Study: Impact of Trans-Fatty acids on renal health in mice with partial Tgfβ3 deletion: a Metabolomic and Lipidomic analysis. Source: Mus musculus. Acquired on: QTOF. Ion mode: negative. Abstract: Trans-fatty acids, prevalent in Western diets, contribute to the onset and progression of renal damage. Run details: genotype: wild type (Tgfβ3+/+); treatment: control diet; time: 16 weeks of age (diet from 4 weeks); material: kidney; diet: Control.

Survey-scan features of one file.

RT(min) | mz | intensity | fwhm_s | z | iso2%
21.38 | 276.896 | 1.1e3 | 25 | - | -
21.38 | 151.894 | 1.1e3 | 24 | - | -
21.40 | 416.850 | 1.2e3 | 35 | - | -
21.40 | 768.711 | 1.2e3 | 18 | 1 | -
21.43 | 116.986 | 1.1e3 | 12 | - | -
21.45 | 96.939 | 1.2e3 | 92 | - | -
21.47 | 123.878 | 1.5e3 | 174 | - | -
21.47 | 426.891 | 1.2e3 | 288 | - | -
21.47 | 344.862 | 1.0e3 | 9 | - | -
21.48 | 162.933 | 1.3e3 | 21 | - | -
21.48 | 451.969 | 1.1e3 | 30 | - | -
21.48 | 166.923 | 1.1e3 | 46 | - | -
21.50 | 253.919 | 3.0e3 | 303 | - | -
21.50 | 147.964 | 2.8e3 | 237 | - | -
21.50 | 225.916 | 1.4e3 | 307 | - | -
21.50 | 1170.210 | 1.2e3 | 159 | - | -
21.50 | 340.204 | 1.1e3 | 20 | - | -
21.52 | 219.951 | 1.5e3 | 9 | - | -
21.52 | 371.004 | 1.1e3 | 21 | - | -
21.52 | 465.919 | 1.1e3 | 71 | - | -
21.52 | 608.806 | 1.0e3 | 9 | - | -
21.52 | 556.814 | 9.9e2 | 18 | - | -
21.53 | 233.946 | 1.2e3 | 23 | - | -
21.53 | 1026.126 | 1.1e3 | 20 | - | -
21.55 | 740.081 | 1.6e3 | 333 | - | -
21.55 | 250.983 | 1.2e3 | 196 | - | -
21.55 | 342.845 | 1.2e3 | 11 | - | -
21.57 | 97.946 | 1.0e3 | 13 | - | -
21.58 | 1272.208 | 1.6e3 | 151 | - | -
21.58 | 952.107 | 1.1e3 | 288 | - | -
21.60 | 239.904 | 1.1e3 | 35 | - | -
21.60 | 170.911 | 1.1e3 | 9 | - | -
21.62 | 224.965 | 9.8e2 | 38 | - | -
21.63 | 149.907 | 1.1e3 | 8 | - | -
21.65 | 350.861 | 1.7e3 | 131 | - | -
21.65 | 171.875 | 1.6e3 | 202 | - | -
21.65 | 589.762 | 1.0e3 | 40 | - | -
21.68 | 305.863 | 2.2e3 | 160 | - | -
21.68 | 339.875 | 1.5e3 | 61 | - | -
21.68 | 236.948 | 1.3e3 | 15 | - | -
21.68 | 1263.186 | 1.2e3 | 123 | - | -
21.68 | 229.916 | 1.1e3 | 17 | - | -
21.68 | 404.851 | 1.0e3 | 13 | - | -
21.70 | 1274.207 | 1.6e3 | 153 | - | -
21.70 | 444.017 | 1.4e3 | 243 | - | -
21.70 | 121.029 | 1.3e3 | 128 | - | -
21.70 | 267.935 | 1.3e3 | 98 | - | -
21.70 | 128.932 | 1.1e3 | 58 | - | -
21.72 | 191.952 | 3.0e3 | 240 | - | -
21.75 | 1262.192 | 1.2e3 | 136 | - | -
21.75 | 330.895 | 1.0e3 | 73 | - | -
21.75 | 131.995 | 9.9e2 | 21 | - | -
21.77 | 542.823 | 1.0e3 | 38 | - | -
21.77 | 672.026 | 9.8e2 | 11 | - | -
21.78 | 233.945 | 1.3e3 | 62 | - | -
21.80 | 291.884 | 1.4e3 | 89 | - | -
21.80 | 307.968 | 1.1e3 | 9 | - | -
21.80 | 523.989 | 1.0e3 | 29 | - | -
21.80 | 321.893 | 1.0e3 | 41 | - | -
21.80 | 741.082 | 1.0e3 | 33 | - | -
21.82 | 1264.181 | 1.3e3 | 130 | - | -
21.82 | 1275.205 | 1.3e3 | 140 | 1 | -
21.82 | 221.025 | 1.2e3 | 42 | - | -
21.83 | 173.909 | 1.0e3 | 14 | - | -
21.83 | 466.828 | 9.9e2 | 16 | - | -
21.85 | 336.859 | 2.5e3 | 11 | - | -
21.85 | 336.877 | 2.0e3 | 11 | - | -
21.85 | 150.962 | 1.3e3 | 137 | - | -
21.85 | 339.872 | 1.3e3 | 5 | - | -
21.85 | 120.939 | 1.2e3 | 146 | - | -
21.85 | 367.902 | 1.0e3 | 19 | - | -
21.87 | 162.933 | 1.0e3 | 15 | - | -
21.87 | 184.920 | 1.0e3 | 14 | - | -
21.88 | 656.032 | 1.0e3 | 117 | - | -
21.90 | 157.931 | 1.1e3 | 6 | - | -
21.90 | 97.946 | 1.1e3 | 22 | - | -
21.90 | 297.828 | 1.1e3 | 45 | - | -
21.92 | 219.951 | 1.3e3 | 25 | - | -
21.92 | 730.051 | 1.2e3 | 235 | - | -
21.92 | 303.881 | 1.1e3 | 18 | - | -
21.93 | 308.860 | 1.7e3 | 42 | - | -
21.95 | 172.867 | 2.4e3 | 402 | - | -
21.95 | 1251.178 | 1.4e3 | 139 | - | -
21.95 | 88.933 | 1.1e3 | 20 | - | -
21.97 | 1259.212 | 1.6e3 | 140 | - | -
21.97 | 340.985 | 1.6e3 | 353 | - | -
21.97 | 270.977 | 1.1e3 | 7 | - | -
21.97 | 418.848 | 1.0e3 | 88 | - | -
21.98 | 148.952 | 1.2e3 | 8 | - | -
21.98 | 510.982 | 1.1e3 | 7 | - | -
22.00 | 255.009 | 1.2e3 | 20 | - | -
22.00 | 576.972 | 1.1e3 | 18 | - | -
22.00 | 362.943 | 1.0e3 | 28 | - | -
22.02 | 310.859 | 1.2e3 | 65 | - | -
22.02 | 598.006 | 1.1e3 | 17 | - | -
22.02 | 1246.224 | 1.1e3 | 71 | - | -
22.02 | 229.916 | 1.0e3 | 7 | - | -
22.02 | 281.951 | 1.0e3 | 36 | - | -
22.02 | 746.045 | 1.0e3 | 51 | - | -
22.02 | 879.088 | 9.8e2 | 26 | - | -
22.03 | 342.852 | 1.1e3 | 9 | - | -
22.05 | 255.941 | 1.0e3 | 21 | - | -
22.07 | 953.105 | 1.1e3 | 8 | - | -
22.07 | 384.935 | 1.1e3 | 27 | - | -
22.07 | 221.024 | 1.0e3 | 9 | - | -
22.08 | 550.798 | 1.0e3 | 16 | - | -
22.12 | 1273.208 | 1.7e3 | 146 | - | -
22.12 | 270.978 | 1.1e3 | 7 | - | -
22.12 | 1026.124 | 1.0e3 | 18 | - | -
22.12 | 460.990 | 1.0e3 | 14 | - | -
22.13 | 392.884 | 1.2e3 | 39 | - | -
22.13 | 344.862 | 1.1e3 | 75 | - | -
22.15 | 1258.211 | 1.5e3 | 146 | - | -
22.15 | 367.901 | 1.0e3 | 31 | - | -
22.15 | 372.900 | 1.0e3 | 34 | - | -
22.17 | 152.899 | 1.7e3 | 124 | - | -
22.17 | 297.827 | 1.2e3 | 35 | - | -
22.20 | 576.973 | 1.3e3 | 64 | - | -
22.23 | 116.986 | 1.3e3 | 13 | - | -
22.23 | 191.001 | 1.3e3 | 48 | - | -
22.25 | 412.893 | 1.0e3 | 12 | - | -
22.27 | 57.961 | 1.5e3 | 111 | - | -
22.27 | 339.875 | 1.5e3 | 63 | - | -
22.27 | 306.861 | 1.1e3 | 85 | - | -
22.27 | 206.942 | 1.1e3 | 14 | - | -
22.27 | 466.829 | 1.1e3 | 10 | - | -
22.27 | 818.069 | 1.0e3 | 33 | - | -
22.28 | 500.976 | 1.1e3 | 27 | - | -
22.28 | 598.852 | 1.0e3 | 8 | - | -
22.30 | 521.775 | 1.7e3 | 157 | - | -
22.30 | 342.848 | 1.4e3 | 20 | - | -
22.30 | 266.151 | 1.2e3 | 12 | - | -
22.30 | 174.907 | 1.1e3 | 60 | - | -
22.30 | 308.906 | 1.0e3 | 16 | - | -
22.32 | 254.986 | 1.4e3 | 123 | - | -
22.32 | 353.860 | 1.3e3 | 9 | - | -
22.33 | 181.992 | 1.9e3 | 122 | - | -
22.33 | 200.986 | 1.2e3 | 36 | - | -
22.33 | 232.892 | 1.1e3 | 10 | - | -
22.35 | 324.889 | 2.1e3 | 228 | - | -
22.35 | 1324.199 | 1.6e3 | 99 | 1 | 71
22.35 | 468.831 | 1.4e3 | 155 | - | -
22.35 | 404.854 | 1.2e3 | 29 | - | -
22.37 | 1322.205 | 1.2e3 | 25 | 1 | -
22.37 | 1332.228 | 1.1e3 | 16 | 1 | -
22.38 | 162.933 | 1.1e3 | 30 | - | -
22.42 | 166.922 | 1.2e3 | 33 | - | -
22.42 | 178.992 | 1.1e3 | 6 | - | -
22.42 | 1036.154 | 1.0e3 | 13 | - | -
22.43 | 104.996 | 1.1e3 | 50 | - | -
22.45 | 814.099 | 1.6e3 | 396 | - | -
22.45 | 1244.227 | 9.8e2 | 9 | - | -
22.47 | 188.933 | 2.2e3 | 130 | - | -
22.47 | 804.069 | 1.4e3 | 273 | - | -
22.47 | 372.974 | 1.1e3 | 53 | - | -
22.47 | 289.936 | 1.1e3 | 90 | - | -
22.47 | 290.931 | 1.0e3 | 23 | - | -
22.48 | 219.967 | 2.5e3 | 420 | - | -
22.48 | 342.852 | 1.2e3 | 9 | - | -
22.48 | 260.914 | 1.1e3 | 10 | - | -
22.48 | 418.848 | 9.8e2 | 13 | - | -
22.50 | 344.979 | 1.3e3 | 83 | - | -
22.50 | 386.983 | 1.0e3 | 40 | - | -
22.52 | 144.992 | 2.6e3 | 113 | - | -
22.52 | 304.983 | 1.6e3 | 65 | - | -
22.52 | 321.893 | 1.2e3 | 71 | - | -
22.52 | 306.860 | 1.2e3 | 93 | - | -
22.52 | 524.977 | 1.1e3 | 61 | - | -
22.53 | 188.947 | 1.9e3 | 42 | - | -
22.53 | 453.788 | 1.7e3 | 114 | - | -
22.53 | 94.995 | 1.3e3 | 141 | - | -
22.53 | 291.885 | 1.2e3 | 38 | - | -
22.53 | 74.954 | 1.1e3 | 8 | - | -
22.53 | 365.890 | 1.0e3 | 41 | - | -
22.53 | 523.988 | 1.0e3 | 26 | - | -
22.55 | 244.985 | 2.8e3 | 100 | - | -
22.55 | 96.939 | 1.6e3 | 69 | - | -
22.55 | 131.996 | 1.3e3 | 64 | - | -
22.55 | 466.829 | 1.2e3 | 26 | - | -
22.55 | 618.782 | 1.2e3 | 172 | - | -
22.55 | 465.919 | 1.1e3 | 45 | - | -
22.57 | 375.843 | 3.1e3 | 710 | - | -
22.57 | 204.890 | 1.2e3 | 59 | - | -
22.57 | 329.029 | 1.1e3 | 22 | - | -
22.57 | 460.990 | 1.1e3 | 34 | - | -
22.57 | 293.878 | 9.9e2 | 7 | - | -
22.58 | 61.989 | 1.2e3 | 15 | - | -
22.58 | 236.927 | 1.1e3 | 11 | - | -
22.58 | 378.081 | 1.0e3 | 18 | - | -
22.62 | 523.778 | 1.4e3 | 276 | - | -
22.62 | 455.792 | 1.4e3 | 305 | - | -
22.62 | 589.762 | 1.2e3 | 84 | - | -
22.62 | 404.978 | 1.1e3 | 26 | - | -
22.62 | 144.870 | 1.1e3 | 71 | - | -
22.63 | 142.993 | 3.7e3 | 144 | - | -
22.63 | 510.981 | 1.3e3 | 54 | - | -
22.63 | 354.980 | 1.2e3 | 53 | - | -
22.63 | 682.056 | 1.1e3 | 36 | - | -
22.65 | 374.985 | 1.1e3 | 22 | - | -
22.65 | 428.977 | 1.0e3 | 9 | - | -
22.67 | 443.830 | 3.1e3 | 722 | - | -
22.67 | 188.933 | 2.3e3 | 28 | - | -
22.67 | 68.996 | 1.4e3 | 86 | - | -
22.67 | 1348.226 | 1.2e3 | 118 | - | -
22.67 | 270.979 | 1.1e3 | 35 | - | -
22.68 | 574.970 | 1.1e3 | 26 | - | -
22.68 | 151.894 | 1.0e3 | 35 | - | -
22.70 | 116.986 | 1.5e3 | 51 | - | -
22.70 | 233.942 | 1.2e3 | 5 | - | -
22.70 | 480.880 | 1.2e3 | 139 | - | -
22.70 | 267.934 | 1.1e3 | 34 | - | -
22.70 | 1115.989 | 9.9e2 | 72 | - | -
22.72 | 174.997 | 1.5e3 | 52 | - | -
22.72 | 1349.225 | 1.0e3 | 18 | - | -
22.73 | 492.970 | 3.3e3 | 100 | - | -
22.73 | 157.931 | 1.4e3 | 103 | - | -
22.73 | 378.980 | 1.3e3 | 81 | - | -
22.73 | 162.933 | 1.0e3 | 10 | - | -
22.75 | 328.982 | 2.3e3 | 143 | - | -
22.75 | 512.973 | 1.5e3 | 106 | - | -
22.75 | 545.970 | 1.2e3 | 75 | - | -
22.75 | 610.974 | 1.0e3 | 48 | - | -
22.75 | 392.886 | 1.0e3 | 18 | - | -
22.75 | 706.959 | 1.0e3 | 45 | - | -
22.77 | 258.982 | 1.9e3 | 102 | - | -
22.77 | 562.970 | 1.7e3 | 93 | - | -
22.77 | 612.965 | 1.7e3 | 89 | - | -
22.77 | 676.966 | 1.6e3 | 107 | - | -
22.77 | 726.963 | 1.6e3 | 129 | - | -
22.77 | 219.951 | 1.5e3 | 8 | - | -
22.77 | 236.949 | 1.3e3 | 28 | - | -
22.77 | 762.953 | 1.2e3 | 79 | - | -
22.77 | 310.859 | 1.1e3 | 45 | - | -
22.78 | 542.967 | 3.1e3 | 113 | - | -
22.78 | 550.973 | 2.1e3 | 68 | - | -
22.78 | 121.030 | 1.7e3 | 107 | - | -
22.78 | 626.969 | 1.5e3 | 126 | - | -
22.78 | 476.829 | 1.4e3 | 96 | - | -
22.78 | 154.992 | 1.3e3 | 144 | - | -
22.78 | 560.978 | 1.1e3 | 73 | - | -
22.78 | 148.949 | 1.1e3 | 12 | - | -
22.78 | 398.883 | 1.1e3 | 21 | - | -
22.80 | 794.622 | 2.5e3 | 11 | 1 | -
22.80 | 650.966 | 2.5e3 | 76 | - | -
22.80 | 170.911 | 1.3e3 | 6 | - | -
22.80 | 500.976 | 1.2e3 | 38 | - | -
22.80 | 474.980 | 1.1e3 | 36 | - | -
22.80 | 473.284 | 1.1e3 | 25 | - | -
22.80 | 416.848 | 1.0e3 | 28 | - | -
22.80 | 173.910 | 1.0e3 | 29 | - | -
22.82 | 444.973 | 3.8e3 | 84 | - | -
22.82 | 231.989 | 2.6e3 | 103 | - | -
22.82 | 93.035 | 2.0e3 | 135 | - | -
22.82 | 248.883 | 1.4e3 | 138 | - | -
22.82 | 624.962 | 1.2e3 | 73 | - | -
22.82 | 191.000 | 1.2e3 | 65 | - | -
22.82 | 322.977 | 1.1e3 | 57 | - | -
22.83 | 592.964 | 2.6e3 | 73 | - | -
22.83 | 462.977 | 1.1e3 | 79 | - | -
22.83 | 225.916 | 1.1e3 | 24 | - | -
22.83 | 976.132 | 1.0e3 | 6 | - | -
22.83 | 268.983 | 9.9e2 | 14 | - | -
22.85 | 172.991 | 3.0e3 | 147 | - | -
22.85 | 218.985 | 1.7e3 | 457 | - | -
22.85 | 662.962 | 1.6e3 | 166 | - | -
22.87 | 168.990 | 2.7e3 | 122 | - | -
22.87 | 600.970 | 2.4e3 | 113 | - | -
22.87 | 394.976 | 2.1e3 | 85 | - | -
22.87 | 1346.226 | 1.0e3 | 78 | - | -
22.88 | 278.987 | 3.6e3 | 147 | - | -
22.88 | 631.963 | 3.1e3 | 111 | - | -
22.88 | 110.978 | 2.1e3 | 184 | - | -
22.88 | 178.951 | 1.6e3 | 174 | - | -
22.88 | 439.817 | 1.1e3 | 14 | - | -
22.88 | 598.849 | 1.0e3 | 10 | - | -
22.90 | 724.952 | 1.6e3 | 192 | - | -
22.93 | 521.991 | 1.3e3 | 80 | - | -
22.93 | 756.955 | 1.1e3 | 33 | - | -
22.95 | 681.960 | 2.4e3 | 210 | - | -
22.95 | 248.883 | 1.2e3 | 21 | - | -
22.95 | 308.906 | 1.0e3 | 16 | - | -
22.95 | 257.921 | 1.0e3 | 11 | - | -
22.97 | 339.874 | 1.4e3 | 59 | - | -
22.97 | 162.933 | 1.1e3 | 31 | - | -
22.97 | 200.986 | 1.0e3 | 10 | - | -
22.97 | 556.813 | 1.0e3 | 44 | - | -
22.97 | 426.891 | 1.0e3 | 9 | - | -
22.98 | 296.991 | 1.6e3 | 236 | - | -
23.00 | 219.967 | 2.1e3 | 17 | - | -
23.00 | 595.966 | 1.9e3 | 107 | - | -
23.00 | 270.977 | 1.0e3 | 15 | - | -
23.00 | 552.793 | 9.8e2 | 9 | - | -
23.02 | 642.961 | 2.2e3 | 125 | - | -
23.02 | 674.957 | 1.3e3 | 110 | - | -
23.02 | 229.916 | 1.1e3 | 70 | - | -
23.02 | 1347.227 | 1.1e3 | 110 | - | -
23.02 | 730.050 | 1.1e3 | 79 | - | -
23.03 | 712.958 | 1.4e3 | 306 | - | -
23.03 | 178.977 | 1.4e3 | 39 | - | -
23.03 | 404.858 | 1.0e3 | 24 | - | -
23.03 | 1323.203 | 1.0e3 | 71 | - | -
23.05 | 342.851 | 1.2e3 | 17 | - | -
23.07 | 700.963 | 1.9e3 | 185 | - | -
23.07 | 804.068 | 1.2e3 | 79 | - | -
23.08 | 181.927 | 1.2e3 | 29 | - | -
23.08 | 184.920 | 1.1e3 | 13 | - | -
23.08 | 233.943 | 1.0e3 | 9 | - | -
23.08 | 818.070 | 1.0e3 | 13 | - | -
23.08 | 480.815 | 9.9e2 | 79 | - | -
23.10 | 204.891 | 1.2e3 | 85 | - | -
23.15 | 143.938 | 1.9e3 | 166 | - | -
23.15 | 188.938 | 1.7e3 | 8 | - | -
23.15 | 97.946 | 1.1e3 | 38 | - | -
23.15 | 255.941 | 9.8e2 | 13 | - | -
23.18 | 534.018 | 9.8e2 | 30 | - | -
23.20 | 158.000 | 9.9e2 | 11 | - | -
23.21 | 276.896 | 1.4e3 | 54 | - | -
23.21 | 225.915 | 9.8e2 | 20 | - | -
23.23 | 128.933 | 1.1e3 | 49 | - | -
23.23 | 291.887 | 1.0e3 | 9 | - | -
23.25 | 129.976 | 1.6e3 | 181 | - | -
23.25 | 952.106 | 1.1e3 | 53 | - | -
23.25 | 57.962 | 1.1e3 | 23 | - | -
23.25 | 392.883 | 1.0e3 | 54 | - | -
23.28 | 365.890 | 1.2e3 | 52 | - | -
23.28 | 196.920 | 9.9e2 | 42 | - | -
23.30 | 188.947 | 1.6e3 | 28 | - | -
23.31 | 98.939 | 1.6e3 | 596 | - | -
23.31 | 321.895 | 1.0e3 | 11 | - | -
23.33 | 670.029 | 1.1e3 | 49 | - | -
23.33 | 233.930 | 1.0e3 | 15 | - | -
23.35 | 236.948 | 1.2e3 | 26 | - | -
23.38 | 878.086 | 1.2e3 | 80 | - | -
23.38 | 233.946 | 1.1e3 | 40 | - | -
23.38 | 954.103 | 1.1e3 | 47 | - | -
23.40 | 219.966 | 1.8e3 | 14 | - | -
23.43 | 311.961 | 1.0e3 | 43 | - | -
23.43 | 148.950 | 9.9e2 | 11 | - | -
23.45 | 267.934 | 1.2e3 | 24 | - | -
23.46 | 61.989 | 1.0e3 | 23 | - | -
23.48 | 144.922 | 1.1e3 | 22 | - | -
23.50 | 117.936 | 1.4e3 | 558 | - | -
23.51 | 344.864 | 1.1e3 | 42 | - | -
23.51 | 152.901 | 1.0e3 | 13 | - | -
23.53 | 236.951 | 1.1e3 | 11 | - | -
23.53 | 476.829 | 1.0e3 | 33 | - | -
23.53 | 806.973 | 9.8e2 | 120 | - | -
23.56 | 233.941 | 1.1e3 | 9 | - | -
23.56 | 756.954 | 9.8e2 | 25 | - | -
23.60 | 1049.933 | 1.1e3 | 54 | - | -
23.60 | 97.946 | 1.0e3 | 22 | - | -
23.63 | 248.882 | 1.3e3 | 13 | - | -
23.66 | 310.931 | 2.8e3 | 705 | - | -
23.66 | 371.901 | 1.1e3 | 91 | - | -
23.68 | 390.875 | 1.0e3 | 45 | - | -
23.71 | 194.897 | 1.2e3 | 38 | - | -
23.71 | 250.145 | 1.1e3 | 16 | - | -
23.73 | 205.985 | 1.0e3 | 5 | - | -
23.75 | 236.928 | 1.2e3 | 73 | - | -
23.75 | 494.873 | 1.1e3 | 18 | - | -
23.78 | 219.951 | 1.5e3 | 14 | - | -
23.78 | 508.874 | 1.1e3 | 21 | - | -
23.78 | 416.848 | 1.0e3 | 47 | - | -
23.78 | 290.933 | 9.8e2 | 12 | - | -
23.80 | 178.977 | 1.4e3 | 12 | - | -
23.81 | 188.933 | 2.4e3 | 71 | - | -
23.81 | 188.947 | 2.0e3 | 37 | - | -
23.81 | 342.850 | 1.3e3 | 51 | - | -
23.83 | 398.883 | 1.5e3 | 87 | - | -
23.83 | 404.855 | 1.1e3 | 33 | - | -
23.83 | 351.907 | 1.0e3 | 13 | - | -
23.85 | 610.809 | 1.0e3 | 51 | - | -
23.86 | 305.914 | 1.2e3 | 163 | - | -
23.88 | 113.942 | 1.1e3 | 39 | - | -
23.88 | 233.943 | 1.1e3 | 10 | - | -
23.88 | 184.920 | 1.0e3 | 52 | - | -
23.91 | 452.922 | 1.2e3 | 76 | - | -
23.91 | 250.145 | 9.9e2 | 8 | - | -
23.93 | 219.966 | 1.9e3 | 92 | - | -
23.93 | 219.951 | 1.5e3 | 16 | - | -
23.95 | 248.885 | 1.3e3 | 28 | - | -
23.95 | 647.793 | 9.9e2 | 45 | - | -
24.00 | 217.952 | 1.2e3 | 188 | - | -
24.00 | 181.992 | 1.0e3 | 10 | - | -
24.01 | 276.898 | 1.1e3 | 27 | - | -
24.03 | 110.981 | 1.4e3 | 11 | - | -
24.03 | 339.874 | 1.2e3 | 93 | - | -
24.03 | 520.908 | 1.2e3 | 123 | - | -
24.03 | 556.815 | 1.1e3 | 30 | - | -
24.03 | 376.928 | 1.1e3 | 19 | - | -
24.03 | 250.982 | 1.0e3 | 20 | - | -
24.05 | 795.952 | 2.9e3 | 251 | - | -
24.05 | 390.875 | 1.0e3 | 59 | - | -
24.05 | 246.936 | 1.0e3 | 14 | - | -
24.06 | 330.896 | 1.4e3 | 228 | - | -
24.08 | 116.986 | 1.4e3 | 40 | - | -
24.10 | 97.946 | 1.0e3 | 65 | - | -
24.13 | 257.919 | 1.0e3 | 47 | - | -
24.13 | 233.945 | 9.9e2 | 5 | - | -
24.15 | 618.782 | 1.2e3 | 56 | - | -
